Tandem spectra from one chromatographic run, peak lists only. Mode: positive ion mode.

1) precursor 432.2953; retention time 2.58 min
| 115.0474 | 164 |
| 123.0538 | 161 |
| 125.0574 | 140 |
| 129.1041 | 173 |
| 131.9528 | 134 |
| 177.1181 | 155 |
| 194.8700 | 149 |
| 243.0280 | 149 |
| 251.1606 | 134 |
| 265.1670 | 152 |
| 272.0188 | 146 |
| 296.1866 | 137 |
| 303.0676 | 146 |
| 309.2035 | 140 |
| 344.0954 | 161 |
| 371.2274 | 213 |
| 415.2519 | 999 |
| 415.3037 | 185 |
| 416.2552 | 546 |
| 416.3293 | 170 |
| 421.8329 | 149 |
| 426.4598 | 191 |

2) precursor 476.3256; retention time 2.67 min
| 133.0883 | 323 |
| 135.0659 | 162 |
| 211.0717 | 149 |
| 221.0838 | 152 |
| 221.1330 | 307 |
| 223.1629 | 149 |
| 267.1212 | 142 |
| 267.1797 | 142 |
| 271.1143 | 168 |
| 297.1461 | 168 |
| 306.6647 | 155 |
| 359.1208 | 145 |
| 373.1977 | 168 |
| 375.1608 | 145 |
| 383.1311 | 158 |
| 414.1475 | 149 |
| 441.3024 | 188 |
| 455.2096 | 181 |
| 459.2781 | 999 |
| 460.2878 | 259 |
| 461.2884 | 175 |
| 474.2253 | 230 |

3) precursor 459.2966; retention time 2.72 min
| 115.0408 | 394 |
| 127.1241 | 335 |
| 131.0740 | 348 |
| 133.0874 | 973 |
| 172.2000 | 375 |
| 177.1117 | 999 |
| 209.1044 | 335 |
| 221.1378 | 519 |
| 225.1080 | 539 |
| 239.1578 | 322 |
| 248.2453 | 315 |
| 265.1550 | 440 |
| 267.1526 | 322 |
| 375.2877 | 355 |
| 375.6887 | 473 |
| 392.2088 | 361 |
| 393.1631 | 342 |
| 394.2489 | 388 |
| 423.7062 | 388 |
| 426.2619 | 414 |
| 448.9810 | 381 |
| 457.2721 | 394 |

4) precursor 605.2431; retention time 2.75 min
| 117.0710 | 517 |
| 148.0584 | 529 |
| 296.9127 | 705 |
| 317.1476 | 600 |
| 385.1746 | 552 |
| 430.1162 | 611 |
| 446.2613 | 670 |
| 464.7478 | 529 |
| 465.1469 | 647 |
| 476.2726 | 987 |
| 483.1983 | 717 |
| 514.2537 | 576 |
| 517.6165 | 682 |
| 532.3019 | 600 |
| 547.3387 | 799 |
| 566.7712 | 529 |
| 587.2917 | 635 |
| 587.3325 | 823 |
| 587.3661 | 999 |
| 588.3301 | 540 |
| 603.0570 | 623 |
| 603.2070 | 764 |

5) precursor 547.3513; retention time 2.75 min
| 104.0596 | 999 |
| 133.0876 | 666 |
| 134.1009 | 893 |
| 221.1407 | 727 |
| 264.0919 | 681 |
| 265.1524 | 908 |
| 267.1112 | 818 |
| 267.1665 | 772 |
| 271.0904 | 954 |
| 307.1455 | 787 |
| 323.1471 | 833 |
| 328.1638 | 727 |
| 350.7453 | 908 |
| 382.2083 | 696 |
| 387.9760 | 742 |
| 448.1929 | 772 |
| 451.2541 | 939 |
| 459.2753 | 742 |
| 473.2461 | 818 |
| 526.5026 | 787 |
| 534.0573 | 757 |
| 544.1852 | 787 |

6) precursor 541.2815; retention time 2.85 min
| 102.8735 | 282 |
| 123.0471 | 247 |
| 175.0767 | 272 |
| 181.0481 | 999 |
| 199.0618 | 267 |
| 205.0555 | 232 |
| 207.0894 | 242 |
| 209.0787 | 267 |
| 214.1153 | 267 |
| 221.0838 | 242 |
| 265.1150 | 262 |
| 299.6830 | 232 |
| 331.1572 | 252 |
| 345.8545 | 321 |
| 386.1557 | 237 |
| 430.2733 | 282 |
| 527.1041 | 272 |
| 529.7893 | 242 |
| 535.6315 | 252 |
| 539.2614 | 341 |
| 539.3222 | 292 |
| 539.6689 | 317 |

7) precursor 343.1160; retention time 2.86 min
| 95.0866 | 296 |
| 99.0427 | 329 |
| 121.0991 | 335 |
| 132.1013 | 309 |
| 134.8486 | 342 |
| 138.0306 | 296 |
| 140.0468 | 611 |
| 142.0811 | 342 |
| 153.0554 | 315 |
| 177.0941 | 598 |
| 181.0510 | 999 |
| 195.1087 | 309 |
| 199.0785 | 401 |
| 213.1622 | 618 |
| 253.0720 | 375 |
| 261.1638 | 302 |
| 281.1357 | 427 |
| 313.6631 | 421 |
| 325.1000 | 769 |
| 336.6972 | 460 |
| 341.1447 | 408 |
| 341.2035 | 348 |

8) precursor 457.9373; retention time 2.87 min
| 144.1236 | 297 |
| 169.0989 | 280 |
| 170.0937 | 285 |
| 186.1229 | 308 |
| 214.1152 | 297 |
| 222.0583 | 297 |
| 239.1562 | 280 |
| 246.2023 | 274 |
| 301.0521 | 285 |
| 327.2050 | 999 |
| 356.2303 | 280 |
| 375.7274 | 285 |
| 376.1866 | 291 |
| 416.0812 | 280 |
| 418.7320 | 348 |
| 420.2400 | 331 |
| 441.2813 | 291 |
| 441.7371 | 371 |
| 442.2433 | 285 |
| 451.9080 | 365 |
| 455.1330 | 405 |
| 456.2502 | 325 |

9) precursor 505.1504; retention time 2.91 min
| 99.1120 | 612 |
| 121.0706 | 837 |
| 137.0691 | 750 |
| 137.0934 | 725 |
| 145.1047 | 662 |
| 181.0504 | 999 |
| 191.1432 | 912 |
| 275.1289 | 587 |
| 283.1436 | 637 |
| 295.1598 | 600 |
| 324.1030 | 712 |
| 370.0481 | 612 |
| 423.0907 | 662 |
| 432.7038 | 600 |
| 443.1729 | 725 |
| 446.6651 | 712 |
| 471.5724 | 712 |
| 472.6534 | 587 |
| 484.2489 | 587 |
| 487.8771 | 824 |
| 499.7820 | 674 |
| 499.9948 | 687 |

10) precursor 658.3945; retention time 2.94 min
| 197.8031 | 676 |
| 271.0970 | 732 |
| 327.1824 | 676 |
| 344.3351 | 788 |
| 353.1907 | 971 |
| 355.0781 | 661 |
| 396.3896 | 676 |
| 401.1497 | 746 |
| 416.2598 | 704 |
| 445.7277 | 661 |
| 465.1599 | 844 |
| 472.1819 | 689 |
| 550.2881 | 873 |
| 556.5659 | 957 |
| 570.9385 | 957 |
| 594.1113 | 676 |
| 606.9755 | 676 |
| 612.6069 | 676 |
| 616.8450 | 999 |
| 635.3324 | 830 |
| 655.3411 | 760 |
| 655.5593 | 704 |

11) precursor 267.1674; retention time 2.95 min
| 99.0447 | 99 |
| 102.0557 | 97 |
| 111.1157 | 101 |
| 115.0238 | 107 |
| 121.0290 | 95 |
| 133.0981 | 94 |
| 157.0681 | 101 |
| 168.1041 | 92 |
| 172.0565 | 112 |
| 173.0680 | 114 |
| 175.0319 | 107 |
| 177.0071 | 264 |
| 187.0713 | 99 |
| 189.0881 | 95 |
| 195.0643 | 107 |
| 205.0896 | 105 |
| 221.1547 | 101 |
| 223.0687 | 103 |
| 249.1140 | 999 |
| 250.1135 | 204 |
| 251.1541 | 99 |
| 265.1408 | 807 |

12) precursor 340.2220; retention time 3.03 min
| 133.0841 | 437 |
| 144.0806 | 291 |
| 155.0991 | 495 |
| 158.9643 | 252 |
| 177.1131 | 834 |
| 181.0474 | 999 |
| 188.1098 | 257 |
| 191.1130 | 286 |
| 199.1256 | 398 |
| 221.1367 | 349 |
| 226.9002 | 272 |
| 241.1340 | 475 |
| 243.1528 | 495 |
| 263.1497 | 301 |
| 285.1606 | 291 |
| 318.1870 | 296 |
| 319.0537 | 267 |
| 327.1986 | 349 |
| 329.1902 | 262 |
| 329.6898 | 528 |
| 338.1557 | 276 |
| 338.7035 | 276 |

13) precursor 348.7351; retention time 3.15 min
| 102.0758 | 306 |
| 133.0820 | 572 |
| 138.0654 | 306 |
| 166.0893 | 698 |
| 167.0711 | 311 |
| 168.1196 | 246 |
| 177.1134 | 432 |
| 181.0511 | 246 |
| 188.1071 | 291 |
| 221.1354 | 618 |
| 224.1418 | 306 |
| 232.1317 | 567 |
| 233.1261 | 261 |
| 243.1521 | 271 |
| 263.1452 | 301 |
| 265.1560 | 261 |
| 273.0730 | 281 |
| 340.1603 | 291 |
| 340.2089 | 999 |
| 340.7097 | 648 |
| 341.2074 | 256 |
| 347.1561 | 427 |

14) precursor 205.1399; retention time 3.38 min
| 115.0450 | 666 |
| 128.9840 | 851 |
| 145.0086 | 999 |
| 155.0593 | 629 |
| 166.0872 | 999 |
| 177.0541 | 981 |
| 178.1228 | 666 |
| 203.1135 | 685 |

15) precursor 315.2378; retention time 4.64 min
| 113.9970 | 537 |
| 115.0554 | 582 |
| 141.0909 | 537 |
| 167.0705 | 507 |
| 186.0460 | 447 |
| 194.0034 | 567 |
| 196.9721 | 746 |
| 203.0309 | 790 |
| 221.0327 | 522 |
| 227.0103 | 954 |
| 233.1557 | 656 |
| 240.0641 | 447 |
| 259.1729 | 671 |
| 269.1632 | 999 |
| 278.2128 | 224 |
| 278.2493 | 537 |
| 279.2261 | 567 |
| 279.2660 | 492 |
| 280.1146 | 671 |
| 281.1814 | 462 |
| 312.1590 | 522 |
| 313.1970 | 612 |

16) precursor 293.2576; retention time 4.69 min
| 84.1100 | 51 |
| 88.9613 | 54 |
| 105.1359 | 47 |
| 127.1036 | 51 |
| 135.1186 | 62 |
| 142.0973 | 47 |
| 151.1099 | 62 |
| 160.1337 | 999 |
| 161.1356 | 242 |
| 162.1407 | 49 |
| 167.1040 | 58 |
| 179.1065 | 57 |
| 208.0778 | 75 |
| 211.0760 | 145 |
| 212.0869 | 53 |
| 229.1802 | 46 |
| 242.1374 | 55 |
| 253.0901 | 51 |
| 273.2184 | 88 |
| 274.0464 | 54 |
| 291.1282 | 48 |
| 291.1554 | 51 |

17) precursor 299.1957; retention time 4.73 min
| 92.0738 | 188 |
| 133.8264 | 183 |
| 160.0042 | 204 |
| 163.1508 | 199 |
| 177.0088 | 231 |
| 183.0643 | 279 |
| 194.7859 | 199 |
| 209.1903 | 236 |
| 210.0632 | 247 |
| 213.8788 | 199 |
| 219.0933 | 199 |
| 237.0338 | 177 |
| 239.2509 | 236 |
| 240.2325 | 999 |
| 241.2472 | 215 |
| 255.1999 | 269 |
| 263.1994 | 156 |
| 266.2461 | 183 |
| 275.2502 | 274 |
| 296.3190 | 285 |
| 297.1760 | 290 |
| 297.2388 | 269 |

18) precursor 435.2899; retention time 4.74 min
| 111.0797 | 446 |
| 118.0632 | 534 |
| 133.0852 | 543 |
| 134.0429 | 640 |
| 134.1166 | 466 |
| 146.0912 | 970 |
| 173.1017 | 446 |
| 177.0750 | 456 |
| 199.1285 | 436 |
| 199.1622 | 466 |
| 211.0623 | 446 |
| 221.1390 | 466 |
| 251.1313 | 446 |
| 265.1173 | 417 |
| 293.1691 | 446 |
| 306.2526 | 640 |
| 320.2267 | 456 |
| 361.2042 | 475 |
| 375.2096 | 427 |
| 378.2029 | 436 |
| 432.2498 | 582 |
| 433.2479 | 999 |

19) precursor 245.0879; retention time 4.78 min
| 104.0351 | 546 |
| 111.0987 | 640 |
| 129.1128 | 796 |
| 142.1236 | 453 |
| 148.0364 | 734 |
| 149.1279 | 719 |
| 151.1248 | 984 |
| 154.9007 | 406 |
| 162.0396 | 812 |
| 200.8482 | 266 |
| 201.9722 | 359 |
| 211.1465 | 781 |
| 211.1725 | 953 |
| 227.1816 | 671 |
| 229.0811 | 796 |
| 243.1142 | 999 |

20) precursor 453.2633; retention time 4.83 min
| 107.0524 | 287 |
| 111.0735 | 398 |
| 124.0842 | 300 |
| 146.0912 | 326 |
| 155.1002 | 294 |
| 161.1389 | 294 |
| 164.1003 | 326 |
| 203.1303 | 287 |
| 217.1302 | 307 |
| 232.1318 | 346 |
| 246.1236 | 307 |
| 271.1979 | 281 |
| 287.1492 | 313 |
| 331.1872 | 483 |
| 343.1867 | 300 |
| 364.9847 | 281 |
| 376.1200 | 287 |
| 425.7107 | 326 |
| 435.3096 | 307 |
| 451.2314 | 999 |
| 451.2598 | 287 |
| 451.3087 | 287 |

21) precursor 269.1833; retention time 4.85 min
| 131.0011 | 441 |
| 132.0050 | 414 |
| 147.1153 | 387 |
| 156.0868 | 387 |
| 167.0322 | 360 |
| 172.0771 | 360 |
| 173.1359 | 306 |
| 177.0055 | 981 |
| 178.0112 | 306 |
| 183.1318 | 414 |
| 205.1976 | 270 |
| 209.0811 | 360 |
| 209.1128 | 405 |
| 222.0222 | 504 |
| 223.1308 | 801 |
| 223.1593 | 216 |
| 227.1275 | 432 |
| 237.1535 | 351 |
| 238.0553 | 198 |
| 240.0583 | 414 |
| 249.1550 | 306 |
| 267.1566 | 999 |

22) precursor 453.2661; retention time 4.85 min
| 124.0842 | 772 |
| 126.8324 | 818 |
| 133.0840 | 832 |
| 149.0817 | 939 |
| 177.1096 | 802 |
| 207.0517 | 651 |
| 253.1253 | 999 |
| 255.1270 | 818 |
| 259.1348 | 847 |
| 266.0645 | 651 |
| 302.9223 | 651 |
| 316.2087 | 772 |
| 344.9772 | 818 |
| 351.2178 | 878 |
| 357.2406 | 787 |
| 361.1705 | 742 |
| 406.2351 | 726 |
| 433.2205 | 772 |
| 434.1985 | 681 |
| 439.2846 | 666 |
| 450.2437 | 696 |
| 451.2686 | 939 |

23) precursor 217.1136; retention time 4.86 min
| 101.0688 | 637 |
| 105.0626 | 655 |
| 110.9876 | 982 |
| 119.9519 | 396 |
| 121.0966 | 930 |
| 135.0009 | 586 |
| 139.0093 | 689 |
| 149.0185 | 775 |
| 157.8244 | 637 |
| 167.9335 | 723 |
| 184.7917 | 517 |
| 198.1191 | 793 |
| 215.0506 | 999 |
| 215.0943 | 809 |

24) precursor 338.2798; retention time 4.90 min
| 137.0758 | 553 |
| 146.0408 | 553 |
| 157.1028 | 538 |
| 161.0961 | 569 |
| 181.0829 | 999 |
| 189.0932 | 738 |
| 191.0520 | 830 |
| 231.2215 | 630 |
| 232.9464 | 584 |
| 234.1507 | 753 |
| 239.0450 | 599 |
| 248.1227 | 983 |
| 262.1902 | 614 |
| 295.1353 | 661 |
| 296.2645 | 645 |
| 297.0700 | 738 |
| 297.2072 | 707 |
| 297.2586 | 814 |
| 315.7595 | 538 |
| 319.1885 | 645 |
| 336.1783 | 630 |
| 336.2221 | 599 |

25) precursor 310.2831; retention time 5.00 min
| 104.0311 | 778 |
| 107.8860 | 808 |
| 121.1034 | 705 |
| 124.0157 | 573 |
| 137.0573 | 778 |
| 143.0076 | 778 |
| 154.0599 | 793 |
| 179.0377 | 749 |
| 193.1207 | 661 |
| 197.1318 | 646 |
| 205.0297 | 690 |
| 221.0340 | 749 |
| 239.0576 | 720 |
| 248.0791 | 764 |
| 251.1980 | 617 |
| 253.2301 | 720 |
| 261.2697 | 690 |
| 277.1889 | 852 |
| 277.2220 | 675 |
| 293.2106 | 999 |
| 300.1410 | 573 |
| 308.2240 | 646 |

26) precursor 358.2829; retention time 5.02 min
| 131.0102 | 130 |
| 159.0785 | 310 |
| 161.0887 | 128 |
| 167.1739 | 141 |
| 183.1703 | 296 |
| 193.0516 | 185 |
| 195.1475 | 136 |
| 200.2059 | 128 |
| 220.9386 | 128 |
| 270.1312 | 155 |
| 281.1221 | 144 |
| 283.9217 | 136 |
| 295.2382 | 149 |
| 322.2854 | 155 |
| 327.1730 | 130 |
| 339.1846 | 138 |
| 340.2592 | 133 |
| 341.2444 | 999 |
| 342.2449 | 461 |
| 343.2519 | 133 |
| 356.2357 | 133 |
| 356.2722 | 166 |

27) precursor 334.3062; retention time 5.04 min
| 95.0865 | 293 |
| 123.0425 | 310 |
| 134.1630 | 327 |
| 135.1166 | 310 |
| 195.1002 | 405 |
| 202.0430 | 431 |
| 223.1001 | 474 |
| 239.1006 | 310 |
| 255.9320 | 284 |
| 269.1051 | 344 |
| 271.1164 | 327 |
| 274.0767 | 379 |
| 277.1424 | 362 |
| 277.1921 | 370 |
| 286.8193 | 379 |
| 287.7941 | 353 |
| 298.2787 | 431 |
| 299.2678 | 301 |
| 316.2826 | 336 |
| 317.2927 | 491 |
| 332.3191 | 999 |
| 332.7504 | 293 |

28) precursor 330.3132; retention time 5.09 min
| 110.0963 | 444 |
| 113.1363 | 444 |
| 130.0506 | 495 |
| 139.0375 | 367 |
| 145.0997 | 350 |
| 154.0795 | 367 |
| 175.0843 | 299 |
| 248.1008 | 384 |
| 260.1770 | 521 |
| 264.2675 | 359 |
| 265.2149 | 341 |
| 271.1720 | 401 |
| 275.1647 | 367 |
| 277.2814 | 470 |
| 294.2836 | 999 |
| 295.1524 | 350 |
| 297.2107 | 307 |
| 305.2091 | 418 |
| 310.2428 | 376 |
| 312.3002 | 359 |
| 312.8490 | 359 |
| 328.1994 | 367 |

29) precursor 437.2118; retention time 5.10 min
| 147.1154 | 242 |
| 187.0928 | 346 |
| 230.1425 | 268 |
| 251.1180 | 327 |
| 264.0172 | 268 |
| 275.1978 | 248 |
| 323.2755 | 307 |
| 330.1924 | 333 |
| 339.0633 | 294 |
| 344.2090 | 307 |
| 354.1482 | 261 |
| 357.3498 | 255 |
| 379.1715 | 274 |
| 383.1770 | 333 |
| 385.0139 | 307 |
| 390.2403 | 313 |
| 390.6925 | 346 |
| 421.1291 | 268 |
| 421.3701 | 248 |
| 425.8384 | 248 |
| 434.2724 | 268 |
| 435.2713 | 999 |

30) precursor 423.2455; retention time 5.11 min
| 115.0771 | 255 |
| 129.0678 | 255 |
| 133.0888 | 269 |
| 171.1376 | 999 |
| 182.0914 | 241 |
| 223.0378 | 255 |
| 263.1451 | 386 |
| 294.2031 | 255 |
| 317.1865 | 289 |
| 364.1724 | 289 |
| 376.1218 | 393 |
| 385.1706 | 365 |
| 394.1462 | 372 |
| 396.1953 | 393 |
| 403.2332 | 324 |
| 407.2270 | 269 |
| 407.2872 | 372 |
| 412.7470 | 751 |
| 420.2343 | 262 |
| 420.7219 | 262 |
| 421.2067 | 868 |
| 421.2534 | 586 |

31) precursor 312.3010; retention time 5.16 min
| 109.1027 | 495 |
| 111.0506 | 420 |
| 123.1132 | 364 |
| 125.0928 | 392 |
| 135.0426 | 420 |
| 143.0790 | 411 |
| 151.1176 | 420 |
| 210.0983 | 551 |
| 219.0967 | 392 |
| 221.0370 | 467 |
| 227.0588 | 364 |
| 239.0430 | 392 |
| 253.0971 | 373 |
| 254.2440 | 411 |
| 262.7320 | 504 |
| 266.2466 | 383 |
| 279.2368 | 504 |
| 292.2063 | 383 |
| 294.2802 | 999 |
| 307.2291 | 327 |
| 310.2826 | 411 |
| 312.3040 | 373 |

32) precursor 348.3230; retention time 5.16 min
| 87.8894 | 519 |
| 123.0425 | 597 |
| 124.8792 | 675 |
| 131.0056 | 610 |
| 149.1305 | 584 |
| 177.0727 | 532 |
| 209.0756 | 480 |
| 212.0034 | 584 |
| 221.0865 | 480 |
| 230.0159 | 623 |
| 231.8879 | 584 |
| 234.1266 | 532 |
| 251.2422 | 753 |
| 252.1261 | 597 |
| 270.0428 | 675 |
| 288.0913 | 545 |
| 312.2899 | 870 |
| 316.2267 | 882 |
| 324.7766 | 545 |
| 330.2965 | 909 |
| 331.2964 | 662 |
| 346.1687 | 999 |

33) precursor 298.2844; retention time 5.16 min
| 107.9625 | 282 |
| 122.0974 | 195 |
| 125.0171 | 364 |
| 125.1306 | 223 |
| 149.1305 | 299 |
| 193.1511 | 228 |
| 209.0928 | 217 |
| 214.0306 | 304 |
| 216.1845 | 195 |
| 218.2022 | 195 |
| 220.2056 | 233 |
| 222.1233 | 223 |
| 239.1609 | 445 |
| 241.1111 | 315 |
| 250.2527 | 255 |
| 251.2138 | 233 |
| 257.2478 | 206 |
| 261.1893 | 244 |
| 275.2574 | 337 |
| 280.2636 | 999 |
| 281.2638 | 472 |
| 296.2203 | 217 |

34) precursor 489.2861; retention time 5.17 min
| 102.0676 | 540 |
| 124.0799 | 758 |
| 125.9109 | 666 |
| 171.1388 | 528 |
| 172.1478 | 540 |
| 249.1302 | 666 |
| 263.1744 | 528 |
| 307.2221 | 666 |
| 320.2096 | 586 |
| 341.7879 | 505 |
| 387.6622 | 655 |
| 389.1918 | 551 |
| 394.1697 | 609 |
| 405.2615 | 528 |
| 424.7266 | 620 |
| 451.2521 | 563 |
| 455.8333 | 816 |
| 456.2540 | 551 |
| 473.1895 | 517 |
| 486.7608 | 574 |
| 487.2231 | 999 |
| 487.3284 | 655 |

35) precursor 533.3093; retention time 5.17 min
| 145.1046 | 404 |
| 155.0973 | 519 |
| 203.0626 | 381 |
| 226.9629 | 427 |
| 233.7887 | 374 |
| 243.1485 | 732 |
| 249.9978 | 457 |
| 264.9462 | 549 |
| 303.1236 | 381 |
| 306.1627 | 397 |
| 315.2331 | 412 |
| 321.1753 | 420 |
| 353.1905 | 465 |
| 391.2083 | 366 |
| 486.2166 | 358 |
| 487.7799 | 389 |
| 502.2350 | 358 |
| 519.3192 | 358 |
| 523.9011 | 435 |
| 527.2542 | 412 |
| 531.2927 | 618 |
| 531.3639 | 999 |

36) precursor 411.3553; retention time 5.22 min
| 115.0344 | 701 |
| 177.0542 | 701 |
| 200.1636 | 558 |
| 227.0528 | 597 |
| 237.0772 | 726 |
| 243.0338 | 584 |
| 251.1983 | 701 |
| 254.1271 | 675 |
| 265.1730 | 648 |
| 301.1658 | 610 |
| 307.2570 | 584 |
| 321.1682 | 571 |
| 341.2363 | 584 |
| 349.3044 | 597 |
| 354.0100 | 791 |
| 354.3133 | 597 |
| 355.1978 | 675 |
| 358.6604 | 597 |
| 394.1540 | 662 |
| 395.2293 | 726 |
| 409.1664 | 999 |
| 409.3257 | 622 |

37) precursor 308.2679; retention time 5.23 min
| 91.9346 | 770 |
| 142.9385 | 528 |
| 146.0914 | 642 |
| 157.1029 | 628 |
| 165.1295 | 556 |
| 171.0346 | 571 |
| 179.0696 | 628 |
| 193.1151 | 699 |
| 202.8754 | 928 |
| 207.1063 | 699 |
| 223.1357 | 757 |
| 227.0587 | 628 |
| 249.1349 | 599 |
| 250.1205 | 656 |
| 252.1545 | 742 |
| 259.1286 | 699 |
| 263.0804 | 556 |
| 263.1967 | 714 |
| 265.1113 | 556 |
| 291.1893 | 628 |
| 292.2062 | 628 |
| 306.1710 | 999 |

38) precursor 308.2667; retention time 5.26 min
| 105.0709 | 592 |
| 107.0855 | 666 |
| 109.0736 | 419 |
| 125.0594 | 444 |
| 127.8836 | 592 |
| 128.1132 | 666 |
| 149.0600 | 493 |
| 172.1112 | 654 |
| 173.0994 | 518 |
| 179.1442 | 444 |
| 193.1207 | 592 |
| 215.1325 | 728 |
| 235.0440 | 666 |
| 245.1915 | 358 |
| 247.1334 | 370 |
| 247.1710 | 419 |
| 249.1051 | 456 |
| 249.1459 | 641 |
| 257.1879 | 518 |
| 271.2115 | 432 |
| 274.1920 | 345 |
| 291.1966 | 999 |

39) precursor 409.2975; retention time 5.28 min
| 95.0846 | 737 |
| 126.0561 | 538 |
| 155.0891 | 553 |
| 193.1650 | 784 |
| 205.1322 | 614 |
| 221.0806 | 584 |
| 241.0802 | 999 |
| 245.0793 | 753 |
| 259.2088 | 722 |
| 300.8758 | 507 |
| 331.1516 | 645 |
| 341.4017 | 522 |
| 349.1891 | 538 |
| 351.2731 | 661 |
| 352.2263 | 492 |
| 356.7672 | 584 |
| 360.1656 | 661 |
| 361.2957 | 737 |
| 367.6782 | 614 |
| 407.1907 | 722 |
| 407.2391 | 568 |
| 407.2736 | 707 |

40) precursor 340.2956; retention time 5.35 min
| 125.0950 | 566 |
| 137.0946 | 582 |
| 145.0279 | 716 |
| 147.1131 | 832 |
| 155.1164 | 899 |
| 163.0724 | 749 |
| 187.0494 | 582 |
| 194.9669 | 533 |
| 209.1159 | 616 |
| 245.1541 | 799 |
| 247.0084 | 649 |
| 253.0940 | 999 |
| 268.9975 | 466 |
| 279.0473 | 699 |
| 279.0706 | 500 |
| 298.1895 | 682 |
| 301.0312 | 599 |
| 321.3359 | 566 |
| 325.2933 | 599 |
| 338.0385 | 533 |
| 338.0970 | 716 |
| 338.2398 | 732 |

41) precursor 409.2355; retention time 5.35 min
| 109.1006 | 436 |
| 177.0834 | 482 |
| 216.9812 | 459 |
| 236.1772 | 597 |
| 239.0330 | 540 |
| 239.0976 | 540 |
| 239.1992 | 459 |
| 270.1443 | 494 |
| 275.1320 | 436 |
| 288.9803 | 505 |
| 311.1411 | 689 |
| 322.2319 | 540 |
| 326.1984 | 540 |
| 342.2738 | 459 |
| 349.1817 | 448 |
| 352.0396 | 505 |
| 378.1922 | 482 |
| 379.2765 | 551 |
| 393.2775 | 608 |
| 394.3674 | 540 |
| 407.2376 | 999 |
| 407.2805 | 735 |

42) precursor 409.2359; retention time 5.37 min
| 141.0891 | 550 |
| 145.0976 | 612 |
| 167.1020 | 675 |
| 188.1125 | 512 |
| 246.8491 | 599 |
| 273.1028 | 712 |
| 287.1635 | 512 |
| 292.2066 | 562 |
| 299.1424 | 537 |
| 305.1610 | 450 |
| 335.1728 | 762 |
| 337.2599 | 500 |
| 346.6802 | 587 |
| 347.2511 | 550 |
| 347.9931 | 450 |
| 374.0977 | 500 |
| 388.1800 | 525 |
| 389.3375 | 500 |
| 391.2402 | 562 |
| 393.0963 | 512 |
| 406.0194 | 537 |
| 407.2328 | 999 |

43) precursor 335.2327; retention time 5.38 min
| 115.0580 | 469 |
| 149.8825 | 629 |
| 151.0810 | 518 |
| 151.1202 | 444 |
| 178.8223 | 728 |
| 182.9384 | 407 |
| 208.9377 | 456 |
| 212.0152 | 432 |
| 219.1022 | 567 |
| 228.9822 | 469 |
| 236.9702 | 271 |
| 244.9020 | 530 |
| 255.2229 | 432 |
| 259.2058 | 333 |
| 279.2271 | 444 |
| 288.9502 | 493 |
| 311.1378 | 407 |
| 318.2047 | 382 |
| 326.1807 | 629 |
| 333.1996 | 999 |
| 333.2556 | 395 |
| 333.2955 | 370 |

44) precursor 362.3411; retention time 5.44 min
| 132.1011 | 381 |
| 151.1174 | 283 |
| 173.1569 | 335 |
| 217.1424 | 296 |
| 217.1656 | 427 |
| 267.2865 | 362 |
| 274.0732 | 309 |
| 296.1413 | 329 |
| 301.1897 | 309 |
| 302.2751 | 269 |
| 303.1892 | 269 |
| 304.1532 | 276 |
| 312.7434 | 296 |
| 319.1775 | 269 |
| 326.3048 | 296 |
| 327.3023 | 250 |
| 337.2739 | 296 |
| 344.1203 | 362 |
| 344.3156 | 999 |
| 347.1874 | 388 |
| 360.0974 | 309 |
| 360.1804 | 322 |

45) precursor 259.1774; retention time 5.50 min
| 130.9988 | 546 |
| 139.1174 | 226 |
| 144.0542 | 923 |
| 184.9921 | 999 |
| 188.0986 | 584 |
| 191.0165 | 603 |
| 197.1010 | 791 |
| 206.0138 | 320 |
| 209.9224 | 735 |
| 223.0538 | 923 |
| 225.8430 | 490 |

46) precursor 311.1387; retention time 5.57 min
| 142.9393 | 999 |
| 151.1125 | 556 |
| 161.0961 | 771 |
| 183.0914 | 544 |
| 195.1417 | 316 |
| 205.0864 | 518 |
| 221.1484 | 367 |
| 221.1691 | 291 |
| 222.0459 | 442 |
| 225.1226 | 518 |
| 233.2289 | 569 |
| 240.0428 | 278 |
| 249.1864 | 392 |
| 265.2471 | 240 |
| 269.2746 | 404 |
| 275.2042 | 379 |
| 282.2138 | 354 |
| 291.2033 | 430 |
| 293.2217 | 544 |
| 305.8211 | 367 |
| 309.1255 | 885 |
| 309.1769 | 468 |

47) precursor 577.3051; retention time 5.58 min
| 168.1064 | 223 |
| 170.9408 | 182 |
| 177.0963 | 201 |
| 217.2652 | 220 |
| 227.0555 | 174 |
| 231.0580 | 166 |
| 234.1445 | 170 |
| 236.7491 | 163 |
| 261.1954 | 170 |
| 265.1337 | 170 |
| 311.1246 | 999 |
| 312.1324 | 310 |
| 323.1930 | 208 |
| 337.1074 | 250 |
| 338.1440 | 166 |
| 377.1977 | 170 |
| 392.1884 | 178 |
| 398.1617 | 204 |
| 401.2410 | 223 |
| 503.3454 | 166 |
| 574.0369 | 174 |
| 575.3069 | 223 |

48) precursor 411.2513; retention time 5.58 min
| 76.0338 | 494 |
| 80.8715 | 460 |
| 89.9099 | 460 |
| 127.0790 | 404 |
| 164.9836 | 517 |
| 211.0853 | 449 |
| 228.9726 | 460 |
| 243.0582 | 382 |
| 267.1139 | 393 |
| 283.0769 | 449 |
| 293.2273 | 415 |
| 309.2060 | 460 |
| 311.1273 | 483 |
| 318.2927 | 517 |
| 353.1862 | 606 |
| 353.3097 | 561 |
| 366.2215 | 528 |
| 375.6919 | 426 |
| 376.3193 | 460 |
| 381.8652 | 415 |
| 409.1994 | 999 |
| 409.2460 | 449 |

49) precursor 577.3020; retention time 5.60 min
| 116.0547 | 263 |
| 121.8732 | 269 |
| 131.0489 | 275 |
| 155.1114 | 263 |
| 165.0017 | 263 |
| 177.1166 | 490 |
| 201.1163 | 287 |
| 221.1575 | 257 |
| 225.1049 | 299 |
| 237.1445 | 341 |
| 252.1419 | 293 |
| 255.0923 | 281 |
| 288.9295 | 341 |
| 311.1279 | 999 |
| 312.1474 | 437 |
| 337.0984 | 251 |
| 406.2315 | 251 |
| 445.3072 | 257 |
| 461.2645 | 257 |
| 479.1994 | 275 |
| 544.3566 | 293 |
| 575.5691 | 347 |

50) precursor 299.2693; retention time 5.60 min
| 110.1256 | 223 |
| 110.8724 | 323 |
| 114.1546 | 261 |
| 115.0749 | 292 |
| 117.0687 | 341 |
| 123.1198 | 292 |
| 135.1143 | 248 |
| 209.0180 | 230 |
| 218.9082 | 298 |
| 239.2406 | 335 |
| 246.2114 | 230 |
| 252.2699 | 254 |
| 257.2464 | 869 |
| 259.1190 | 285 |
| 263.2354 | 267 |
| 265.2701 | 230 |
| 276.1462 | 267 |
| 280.1353 | 279 |
| 281.2155 | 285 |
| 282.2796 | 999 |
| 283.2831 | 689 |
| 284.2918 | 577 |

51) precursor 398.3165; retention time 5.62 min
| 121.1099 | 212 |
| 131.0102 | 216 |
| 149.0138 | 203 |
| 155.1040 | 190 |
| 194.1175 | 212 |
| 211.2016 | 182 |
| 222.1619 | 237 |
| 237.0741 | 262 |
| 245.0855 | 195 |
| 245.1416 | 216 |
| 313.2401 | 169 |
| 337.1024 | 182 |
| 337.2193 | 199 |
| 341.2032 | 169 |
| 342.1007 | 186 |
| 363.2538 | 207 |
| 381.2757 | 999 |
| 381.3254 | 203 |
| 382.2746 | 233 |
| 395.3005 | 220 |
| 396.3021 | 190 |
| 396.3655 | 229 |

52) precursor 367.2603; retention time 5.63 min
| 192.8774 | 695 |
| 193.2148 | 565 |
| 206.1538 | 652 |
| 207.0376 | 652 |
| 209.7610 | 710 |
| 224.9945 | 999 |
| 261.7202 | 681 |
| 272.1003 | 956 |
| 273.3228 | 724 |
| 273.8659 | 521 |
| 282.2713 | 594 |
| 282.3078 | 609 |
| 306.1174 | 666 |
| 315.2402 | 768 |
| 324.1959 | 609 |
| 331.2312 | 768 |
| 348.2638 | 710 |
| 351.2634 | 739 |
| 361.1935 | 579 |
| 365.1329 | 550 |
| 365.2180 | 638 |
| 365.2706 | 652 |

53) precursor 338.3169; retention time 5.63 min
| 103.9986 | 322 |
| 107.0855 | 306 |
| 121.1055 | 371 |
| 125.0594 | 338 |
| 159.0165 | 355 |
| 177.1283 | 330 |
| 182.0618 | 404 |
| 185.0246 | 462 |
| 236.8321 | 289 |
| 257.1177 | 272 |
| 275.2013 | 264 |
| 276.3215 | 264 |
| 283.2045 | 388 |
| 299.1775 | 999 |
| 300.1755 | 429 |
| 309.0875 | 421 |
| 309.1505 | 281 |
| 314.3752 | 371 |
| 317.1757 | 413 |
| 321.2680 | 438 |
| 336.1786 | 330 |
| 336.2188 | 322 |

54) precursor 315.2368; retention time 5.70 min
| 97.0978 | 608 |
| 140.9213 | 637 |
| 149.0589 | 796 |
| 160.1130 | 579 |
| 165.1349 | 623 |
| 171.1000 | 681 |
| 175.0267 | 608 |
| 194.1151 | 767 |
| 215.1124 | 594 |
| 218.1996 | 550 |
| 221.1815 | 550 |
| 223.0707 | 637 |
| 240.0928 | 565 |
| 245.1887 | 666 |
| 245.2292 | 550 |
| 251.2016 | 695 |
| 253.1925 | 739 |
| 267.1570 | 637 |
| 271.1038 | 579 |
| 299.2492 | 724 |
| 313.2083 | 999 |
| 313.2318 | 811 |

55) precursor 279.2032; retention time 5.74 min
| 77.0736 | 671 |
| 77.0858 | 229 |
| 91.0536 | 540 |
| 149.1358 | 573 |
| 151.1156 | 786 |
| 161.9111 | 82 |
| 164.9767 | 459 |
| 190.0475 | 983 |
| 195.0981 | 754 |
| 198.0247 | 426 |
| 205.0246 | 606 |
| 221.0280 | 475 |
| 233.0659 | 492 |
| 237.1913 | 999 |
| 239.0091 | 492 |
| 245.2265 | 540 |
| 259.1423 | 966 |
| 261.9883 | 442 |
| 264.1767 | 590 |
| 265.0733 | 737 |

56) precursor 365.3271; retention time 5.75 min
| 102.0941 | 469 |
| 119.0909 | 309 |
| 206.1231 | 451 |
| 209.1597 | 345 |
| 225.0788 | 336 |
| 227.1255 | 389 |
| 240.1241 | 539 |
| 253.2847 | 336 |
| 261.1483 | 575 |
| 265.1446 | 309 |
| 270.1385 | 327 |
| 281.2865 | 345 |
| 299.1361 | 584 |
| 320.1536 | 442 |
| 321.1407 | 354 |
| 323.1909 | 460 |
| 325.9190 | 380 |
| 327.1920 | 354 |
| 337.1765 | 477 |
| 362.2355 | 336 |
| 363.1535 | 999 |
| 363.2657 | 416 |

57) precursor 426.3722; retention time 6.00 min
| 99.8608 | 248 |
| 108.0892 | 286 |
| 109.1054 | 475 |
| 145.9888 | 254 |
| 188.1433 | 346 |
| 207.1590 | 292 |
| 225.0793 | 254 |
| 237.0692 | 238 |
| 253.2118 | 329 |
| 283.1656 | 281 |
| 307.2634 | 999 |
| 308.1487 | 248 |
| 318.2984 | 248 |
| 333.1698 | 243 |
| 351.1944 | 243 |
| 364.9721 | 238 |
| 378.1863 | 335 |
| 383.6587 | 297 |
| 408.9375 | 259 |
| 423.2660 | 275 |
| 424.3391 | 389 |
| 424.3967 | 275 |

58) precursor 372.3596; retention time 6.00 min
| 99.0847 | 390 |
| 155.1073 | 269 |
| 177.1637 | 283 |
| 221.1942 | 333 |
| 253.2115 | 631 |
| 266.1117 | 227 |
| 267.0051 | 333 |
| 268.2683 | 255 |
| 270.2765 | 262 |
| 281.1903 | 283 |
| 281.2483 | 262 |
| 282.2524 | 347 |
| 282.2859 | 283 |
| 303.1841 | 361 |
| 307.1888 | 262 |
| 333.1734 | 276 |
| 334.3040 | 262 |
| 335.3017 | 319 |
| 336.3214 | 545 |
| 354.3305 | 269 |
| 370.2526 | 269 |
| 370.3393 | 999 |

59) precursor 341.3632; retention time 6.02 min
| 85.0110 | 213 |
| 135.0018 | 226 |
| 153.0202 | 220 |
| 169.0868 | 233 |
| 188.0752 | 253 |
| 225.1570 | 293 |
| 227.1261 | 200 |
| 239.0405 | 273 |
| 240.2401 | 353 |
| 251.2342 | 200 |
| 275.1661 | 280 |
| 284.1916 | 419 |
| 296.2936 | 999 |
| 297.2969 | 573 |
| 308.2921 | 213 |
| 313.6717 | 353 |
| 321.3163 | 200 |
| 331.9832 | 200 |
| 339.1865 | 566 |
| 339.2600 | 200 |
| 339.2854 | 247 |
| 339.3404 | 326 |

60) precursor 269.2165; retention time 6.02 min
| 130.0492 | 458 |
| 130.9973 | 375 |
| 151.1967 | 489 |
| 152.1623 | 531 |
| 158.9595 | 406 |
| 161.1301 | 395 |
| 171.1710 | 416 |
| 177.1532 | 520 |
| 186.0964 | 541 |
| 199.0655 | 375 |
| 209.0710 | 593 |
| 209.1084 | 989 |
| 216.9149 | 458 |
| 217.9390 | 541 |
| 226.2273 | 354 |
| 229.2061 | 406 |
| 230.0897 | 416 |
| 231.2079 | 448 |
| 236.2153 | 364 |
| 253.2125 | 343 |
| 267.1563 | 749 |
| 267.2427 | 999 |

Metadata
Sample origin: Homo sapiens
Mass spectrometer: maXis
Preparation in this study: Moist swabs (50% ethanol), extracted in ethanol-water (1:1); reverse-phase C18 LC, ESI positive, Bruker maXis Impact MS/MS.
Material: skin swab
Method: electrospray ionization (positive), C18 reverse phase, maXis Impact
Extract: ethanol-water (1:1)
Clinical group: healthy
Title: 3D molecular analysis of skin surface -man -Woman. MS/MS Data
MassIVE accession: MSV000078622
